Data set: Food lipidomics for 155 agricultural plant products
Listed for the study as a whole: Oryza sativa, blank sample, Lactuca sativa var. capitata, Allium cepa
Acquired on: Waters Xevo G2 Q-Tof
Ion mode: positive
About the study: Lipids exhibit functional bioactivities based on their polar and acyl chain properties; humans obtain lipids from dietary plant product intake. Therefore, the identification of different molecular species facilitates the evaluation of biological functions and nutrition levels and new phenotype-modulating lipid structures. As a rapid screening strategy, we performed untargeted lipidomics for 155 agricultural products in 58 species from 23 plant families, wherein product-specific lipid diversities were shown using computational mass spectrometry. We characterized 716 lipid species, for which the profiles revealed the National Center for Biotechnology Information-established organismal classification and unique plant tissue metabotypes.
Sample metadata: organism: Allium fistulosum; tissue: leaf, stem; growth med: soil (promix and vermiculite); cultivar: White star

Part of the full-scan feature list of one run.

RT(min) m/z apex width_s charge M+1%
2.05 241.2095 4.6e2 2 - -
2.06 603.4202 3.2e2 1 - -
2.06 583.4162 5.3e2 2 - -
2.06 199.1710 3.8e2 4 - -
2.06 1360.4079 3.1e2 2 - -
2.07 675.4398 7.1e2 6 - -
2.07 688.4887 3.9e2 1 - -
2.07 319.2952 3.6e2 2 - -
2.07 754.4730 5.5e2 3 - -
2.07 1012.8195 3.3e2 2 - -
2.08 336.3249 8.1e2 2 - -
2.08 175.1469 5.0e2 3 - -
2.08 268.2046 3.7e2 2 - -
2.08 581.3980 3.5e2 2 - -
2.08 585.4257 4.7e2 6 1 38
2.08 639.4266 4.3e2 1 - -
2.09 389.2631 5.6e2 1 - -
2.09 241.2043 5.2e2 2 - -
2.09 118.0833 4.7e2 7 - -
2.09 127.1093 4.3e2 2 - -
2.09 771.4979 4.3e2 2 - -
2.09 787.4932 4.1e2 2 - -
2.09 600.4032 8.6e2 3 - -
2.09 118.0877 4.6e2 13 - -
2.09 391.2693 6.2e2 1 - -
2.09 770.4516 3.7e2 3 - -
2.09 242.2492 3.6e2 3 - -
2.09 316.2856 3.0e2 3 - -
2.10 285.2212 1.1e3 5 - -
2.10 770.4674 3.4e2 3 - -
2.10 336.3168 8.0e2 1 - -
2.11 674.4338 1.0e3 4 - -
2.11 700.4520 7.2e2 11 - -
2.11 658.4242 2.8e2 4 - -
2.12 358.3686 1.0e3 4 - -
2.12 840.5551 4.3e2 5 - -
2.12 584.4248 3.2e2 8 - -
2.13 389.2774 2.9e2 4 - -
2.14 629.2625 4.3e2 3 - -
2.14 389.2696 4.2e2 4 - -
2.14 190.9615 4.9e2 4 - -
2.14 313.3612 3.0e2 3 - -
2.15 184.0736 1.4e3 3 - -
2.15 393.2815 7.2e2 5 - -
2.15 352.3196 6.8e2 5 - -
2.15 1355.0741 3.6e2 4 - -
2.16 588.3631 1.5e3 3 1 34
2.16 838.5251 9.6e2 6 - -
2.16 624.4417 8.6e2 4 - -
2.16 625.4373 5.2e2 3 - -
2.16 840.5408 4.9e2 5 - -
2.16 1155.9387 4.8e2 5 - -
2.16 628.2353 3.2e2 4 - -
2.17 1156.6129 5.7e2 2 - -
2.17 1156.2920 5.5e2 4 - -
2.17 713.4498 3.4e2 5 - -
2.18 845.4907 3.8e2 7 - -
2.18 840.5103 3.5e2 5 - -
2.19 712.4615 1.1e3 5 - -
2.19 391.2812 4.4e2 3 - -
2.19 839.5175 4.0e2 6 - -
2.19 170.1260 4.0e2 5 - -
2.19 144.9834 3.9e2 3 - -
2.19 633.4056 3.1e2 8 - -
2.20 179.0699 1.3e3 5 - -
2.20 161.0606 4.1e2 3 - -
2.21 567.2676 3.5e2 4 - -
2.21 584.4072 3.3e2 5 - -
2.21 264.2416 3.1e2 6 - -
2.22 337.2724 1.3e3 7 - -
2.22 245.2248 7.6e2 5 - -
2.22 634.4093 7.0e2 5 - -
2.22 149.9263 5.0e2 7 - -
2.23 700.4312 3.6e2 7 - -
2.24 704.4982 7.4e2 6 - -
2.25 263.2368 1.7e3 8 - -
2.25 377.2655 1.0e3 6 - -
2.25 149.0216 7.3e2 3 - -
2.25 675.4529 4.4e2 4 - -
2.25 650.4178 3.5e2 6 - -
2.25 688.4904 2.8e2 5 - -
2.26 146.9802 4.3e2 7 - -
2.26 285.2128 4.1e2 4 - -
2.26 300.2763 3.7e2 4 - -
2.28 377.2738 8.5e2 5 - -
2.28 662.4399 8.4e2 5 - -
2.28 389.2686 3.9e2 4 - -
2.28 815.5077 3.8e2 4 - -
2.30 149.9316 1.2e3 8 - -
2.30 188.9575 4.4e2 6 - -
2.31 814.5402 1.3e3 4 1 50
2.31 650.4394 5.4e2 5 - -
2.32 190.9592 8.5e2 18 - -
2.32 171.1526 3.8e2 4 - -
2.32 591.2600 2.8e2 4 - -
2.32 619.4397 7.9e2 5 - -
2.32 647.4780 4.0e2 4 - -
2.32 582.3890 3.6e2 3 - -
2.32 171.1441 3.2e2 6 - -
2.33 678.4204 3.9e2 3 - -
2.33 629.4657 3.0e2 5 - -
2.33 647.4469 8.8e2 2 - -
2.33 144.9852 4.4e2 5 - -
2.33 456.3705 3.0e2 5 - -
2.34 646.4581 1.2e3 4 - -
2.34 583.4163 1.1e3 2 - -
2.34 814.5211 8.8e2 2 - -
2.34 616.4081 6.1e2 11 - -
2.35 619.4125 1.1e3 3 - -
2.35 704.4663 6.3e2 12 - -
2.35 300.2903 5.1e2 19 - -
2.35 676.4551 3.1e2 11 - -
2.35 758.4598 2.8e2 4 - -
2.35 170.1307 7.5e2 2 - -
2.35 581.4115 8.2e2 4 - -
2.35 581.3894 7.2e2 3 - -
2.35 149.0275 4.2e2 6 - -
2.35 721.4817 4.0e2 3 - -
2.35 650.4407 3.5e2 3 1 39
2.36 188.9604 6.8e2 2 - -
2.37 580.3972 7.9e2 8 - -
2.37 661.4211 6.9e2 4 - -
2.37 620.4220 4.8e2 2 - -
2.37 704.4849 4.5e2 3 - -
2.37 559.3954 3.8e2 4 - -
2.39 826.5226 1.4e3 4 1 76
2.39 524.3710 1.0e3 7 - -
2.39 171.1452 7.8e2 4 - -
2.39 525.3647 5.0e2 5 - -
2.39 559.4055 3.7e2 3 - -
2.40 623.4000 5.9e2 7 - -
2.40 129.1014 4.0e2 5 - -
2.40 661.4583 3.9e2 5 - -
2.41 680.4796 1.4e3 5 - -
2.41 808.4769 5.1e2 3 1 26
2.41 624.4127 3.5e2 18 - -
2.41 681.4949 3.4e2 5 - -
2.41 221.1510 3.3e2 5 - -
2.42 188.9595 5.8e2 11 - -
2.42 659.4624 3.8e2 8 - -
2.42 269.2503 3.2e2 7 - -
2.43 719.4485 6.0e2 5 - -
2.43 680.4595 4.6e2 8 - -
2.46 790.5530 3.8e2 7 - -
2.46 161.0973 3.3e2 5 - -
2.48 313.2780 7.9e2 6 - -
2.48 331.2839 7.2e2 5 - -
2.48 601.3164 4.0e2 8 - -
2.48 419.2950 3.5e2 6 - -
2.50 190.9563 6.9e2 20 - -
2.51 271.2786 6.3e2 8 - -
2.51 547.3941 5.1e2 8 - -
2.51 495.4050 3.3e2 8 - -
2.51 219.1775 2.9e2 9 - -
2.53 235.1674 2.9e2 10 - -
2.55 167.1066 1.2e3 9 - -
2.55 679.4907 5.5e2 10 1 50
2.55 582.4044 5.1e2 8 - -
2.55 283.2105 3.3e2 8 - -
2.55 581.3829 2.9e2 10 - -
2.57 824.5466 7.8e2 13 - -
2.57 645.4257 5.4e2 7 - -
2.57 757.4623 3.6e2 7 - -
2.57 643.4838 3.0e2 6 - -
2.59 618.4228 1.3e3 10 - -
2.59 619.4102 6.1e2 8 - -
2.59 144.9825 4.0e2 13 - -
2.59 840.5405 3.7e2 11 - -
2.60 568.4051 7.9e2 7 - -
2.60 825.5643 3.8e2 9 - -
2.60 827.5072 3.4e2 6 - -
2.61 822.5358 1.1e3 5 - -
2.61 188.9571 8.6e2 9 - -
2.61 840.5498 5.6e2 12 - -
2.61 199.1678 5.3e2 6 - -
2.61 568.4262 5.3e2 7 - -
2.61 785.4854 3.1e2 6 - -
2.63 607.2975 4.0e2 8 - -
2.65 826.5363 4.7e2 5 - -
2.66 171.1429 5.6e2 7 - -
2.66 586.4047 3.3e2 7 - -
2.66 375.2695 3.2e2 5 - -
2.68 367.2669 5.6e2 7 - -
2.68 987.5941 4.0e2 5 - -
2.68 193.1597 3.9e2 5 - -
2.68 338.3422 3.8e2 7 - -
2.68 975.6058 3.3e2 6 - -
2.69 221.1536 1.6e3 4 - -
2.69 968.5935 1.1e3 6 - -
2.69 509.3640 9.2e2 4 - -
2.69 586.4366 4.5e2 5 - -
2.69 612.4777 3.0e2 4 - -
2.70 733.4681 1.4e3 5 - -
2.70 1071.5658 1.0e3 5 3 260
2.70 970.6120 9.7e2 12 1 68
2.70 975.5592 5.8e2 9 - -
2.70 301.2267 3.0e2 6 - -
2.72 228.1963 8.7e2 5 - -
2.72 810.5260 3.5e2 3 - -
2.73 328.3188 9.9e2 4 - -
2.73 688.4913 4.6e2 18 - -
2.74 822.5432 1.1e3 6 - -
2.74 842.5463 4.4e2 3 - -
2.75 600.3384 4.7e2 7 - -
2.75 582.4124 3.2e2 8 - -
2.75 678.4599 3.2e2 8 - -
2.78 800.5003 9.6e2 4 1 63
2.78 784.4817 6.3e2 6 - -
2.78 843.5614 3.8e2 4 - -
2.78 182.1227 3.4e2 6 - -
2.80 601.5227 3.6e2 7 - -
2.82 149.9308 1.1e3 7 - -
2.82 586.4213 6.0e2 5 - -
2.82 328.3143 4.0e2 4 - -
2.82 144.9821 3.1e2 10 - -
2.84 193.1584 3.8e2 5 - -
2.84 788.5025 7.7e2 7 - -
2.85 1072.9018 9.8e2 3 - -
2.85 118.0887 4.6e2 7 - -
2.85 171.1492 3.6e2 8 - -
2.85 842.5420 3.2e2 4 - -
2.87 491.3513 1.0e3 3 - -
2.87 566.3849 6.2e2 6 - -
2.87 604.4115 5.2e2 12 - -
2.87 600.3294 4.9e2 4 - -
2.88 812.5439 1.2e3 6 - -
2.88 688.4966 5.2e2 3 - -
2.89 568.4308 6.9e2 6 - -
2.89 520.3410 5.3e2 12 - -
2.89 328.3250 4.3e2 5 - -
2.89 971.6181 3.5e2 3 1 90
2.90 804.5243 4.5e2 6 - -
2.91 566.4010 5.8e2 7 - -
2.91 797.5301 5.0e2 4 - -
2.91 823.5548 3.1e2 6 - -
2.92 310.3089 1.1e3 5 - -
2.92 815.5238 7.4e2 3 - -
2.93 1067.8900 1.3e3 6 - -
2.93 829.5015 1.2e3 5 1 62
2.93 796.5399 1.0e3 4 - -
2.93 822.5398 6.5e2 4 - -
2.93 714.4895 4.0e2 3 - -
2.93 836.5690 3.7e2 4 - -
2.93 1102.5338 3.4e2 2 - -
2.94 829.4840 1.2e3 3 - -
2.94 791.5226 6.8e2 4 - -
2.94 379.2589 6.6e2 2 - -
2.94 849.5756 4.3e2 5 - -
2.94 664.4384 3.5e2 8 - -
2.95 609.4538 1.2e3 3 - -
2.95 795.5227 5.7e2 4 - -
2.95 628.4468 5.4e2 3 - -
2.95 502.4041 4.8e2 6 - -
2.95 359.3146 4.8e2 6 - -
2.95 610.4485 3.9e2 5 - -
2.95 827.4963 3.0e2 4 - -
2.96 829.5241 6.3e2 4 - -
2.96 797.5442 5.6e2 4 1 72
2.96 690.4829 4.6e2 4 - -
2.96 902.5935 3.0e2 5 - -
2.97 664.4524 1.1e3 3 - -
2.97 818.5695 3.4e2 2 - -
2.97 118.0848 3.2e2 12 - -
2.98 791.4933 6.2e2 3 - -
2.98 688.4893 3.5e2 9 - -
2.99 149.9322 1.0e3 34 - -
2.99 794.5332 8.9e2 10 - -
2.99 816.5242 3.5e2 5 - -
3.00 566.3801 7.7e2 3 - -
3.01 601.3374 5.5e2 8 - -
3.01 554.4245 3.5e2 4 - -
3.01 221.1576 3.0e2 5 - -
3.02 393.2957 4.9e2 6 - -
3.04 854.5868 1.6e3 6 - -
3.04 600.3228 6.8e2 10 - -
3.04 617.4157 5.5e2 5 - -
3.04 435.3037 4.0e2 12 - -
3.04 443.2947 3.0e2 5 - -
3.06 149.9275 7.0e2 12 - -
3.06 434.8091 4.9e2 9 - -
3.06 855.6098 4.2e2 12 - -
3.08 812.5498 1.5e3 12 - -
3.08 414.2829 4.0e2 8 - -
3.11 429.2376 1.1e3 7 - -
3.11 191.0720 9.8e2 7 - -
3.11 181.1229 9.7e2 19 - -
3.11 251.1271 4.8e2 8 - -
3.11 804.5484 4.4e2 11 - -
3.11 207.1546 3.5e2 12 - -
3.14 814.5582 1.6e3 8 - -
3.14 836.5696 8.6e2 8 - -
3.14 629.4697 4.3e2 8 - -
3.14 715.5099 2.9e2 12 - -
3.16 297.2585 1.1e3 5 - -
3.16 613.4751 9.8e2 6 - -
3.16 463.3755 2.8e2 9 - -
3.17 799.5649 1.4e3 8 - -
3.17 836.5466 1.3e3 11 - -
3.17 780.5502 3.9e2 11 - -
3.17 843.5600 3.7e2 5 - -
3.17 710.4755 2.8e2 10 - -
3.20 830.5899 1.3e3 5 - -
3.20 826.5667 9.6e2 10 - -
3.20 190.9592 8.6e2 14 - -
3.20 945.3972 8.4e2 5 - -
3.20 338.2635 7.6e2 9 - -
3.20 848.5853 6.2e2 5 - -
3.20 816.5247 5.8e2 7 - -
3.20 582.4016 5.8e2 6 - -
3.20 409.7785 5.0e2 6 - -
3.20 754.5198 3.7e2 5 - -
3.21 339.2676 1.2e3 5 - -
3.21 394.7734 1.0e3 3 - -
3.21 804.5362 1.0e3 6 - -
3.21 401.7773 1.0e3 5 - -
3.21 831.5724 6.5e2 5 - -
3.21 805.5258 5.7e2 5 - -
3.21 800.5330 5.7e2 5 - -
3.21 763.5095 4.6e2 4 - -
3.21 773.5278 4.2e2 8 - -
3.21 755.5030 3.7e2 9 - -
3.21 630.5048 3.5e2 5 - -
3.22 595.4689 8.2e2 5 - -
3.22 842.5592 6.5e2 5 - -
3.22 849.5754 4.6e2 3 - -
3.22 948.6194 4.3e2 4 1 39
3.22 573.4989 3.0e2 6 - -
3.23 773.5485 6.1e2 5 - -
3.23 701.4744 3.6e2 5 - -
3.23 171.1495 3.0e2 15 - -
3.24 765.4659 1.5e3 3 1 47
3.24 422.8058 7.5e2 6 2 55
3.24 794.5481 3.8e2 7 - -
3.24 765.5062 3.5e2 7 - -
3.24 821.3416 3.1e2 2 - -
3.24 828.6128 2.9e2 7 - -
3.25 850.5773 1.7e3 5 1 49
3.25 851.5568 9.7e2 6 - -
3.25 948.6517 6.8e2 4 - -
3.25 429.3739 4.1e2 3 - -
3.25 423.4179 3.6e2 4 - -
3.25 702.4681 3.4e2 3 - -
3.25 779.5076 3.2e2 4 - -
3.25 689.5011 3.0e2 4 - -
3.26 861.5030 6.4e2 2 - -
3.26 848.5296 3.0e2 8 - -
3.26 765.4773 7.9e2 1 - -
3.26 775.5534 7.7e2 10 - -
3.26 814.5721 6.0e2 5 - -
3.26 791.5692 6.0e2 5 - -
3.26 783.4807 5.5e2 2 - -
3.26 776.5257 3.8e2 2 - -
3.26 845.5345 3.7e2 2 - -
3.27 834.5466 5.6e2 5 - -
3.27 826.5855 1.0e3 2 - -
3.28 833.5309 1.2e3 4 - -
3.28 850.5977 1.0e3 2 - -
3.28 714.5137 6.8e2 2 - -
3.28 602.4204 6.7e2 2 - -
3.28 774.5550 1.3e3 3 - -
3.28 804.5482 7.9e2 2 - -
3.28 170.1303 6.9e2 20 - -
3.28 241.2029 3.5e2 3 - -
3.29 830.5907 8.8e2 3 - -
3.29 690.5191 8.1e2 1 - -
3.29 760.4885 7.7e2 4 - -
3.29 667.4301 3.8e2 3 - -
3.29 860.6071 3.6e2 3 - -
3.29 846.3982 2.8e2 2 - -
3.29 393.3005 2.8e2 3 - -
3.30 389.1328 1.0e3 4 - -
3.30 335.2585 6.4e2 1 - -
3.30 812.5943 5.8e2 4 - -
3.30 390.1358 5.1e2 3 - -
3.30 566.3925 4.8e2 9 - -
3.30 587.4262 4.8e2 3 - -
3.30 789.5368 4.4e2 3 - -
3.30 762.5134 4.1e2 3 - -
3.30 721.4923 3.6e2 2 - -
3.30 188.9594 9.0e2 22 - -
3.30 840.5335 7.8e2 3 - -
3.30 786.5552 4.0e2 3 - -
3.30 741.5172 3.5e2 4 - -
3.30 782.5731 2.9e2 6 - -
3.31 767.4802 1.4e3 2 - -
3.31 337.2761 5.6e2 4 - -
3.31 149.9355 5.3e2 7 - -
3.31 817.5479 5.3e2 5 - -
3.31 730.5273 4.4e2 3 - -
3.31 304.2640 4.4e2 4 - -
3.32 761.5057 8.1e2 6 - -
3.32 720.5035 6.3e2 4 - -
3.32 409.3770 6.2e2 3 - -
3.32 991.5290 5.2e2 3 - -
3.32 775.5794 4.7e2 12 - -
3.32 606.4701 4.6e2 4 - -
3.32 712.5047 2.9e2 6 - -
3.33 321.3126 1.6e3 2 - -
3.33 676.6804 8.8e2 3 - -
3.33 775.5625 7.1e2 5 - -
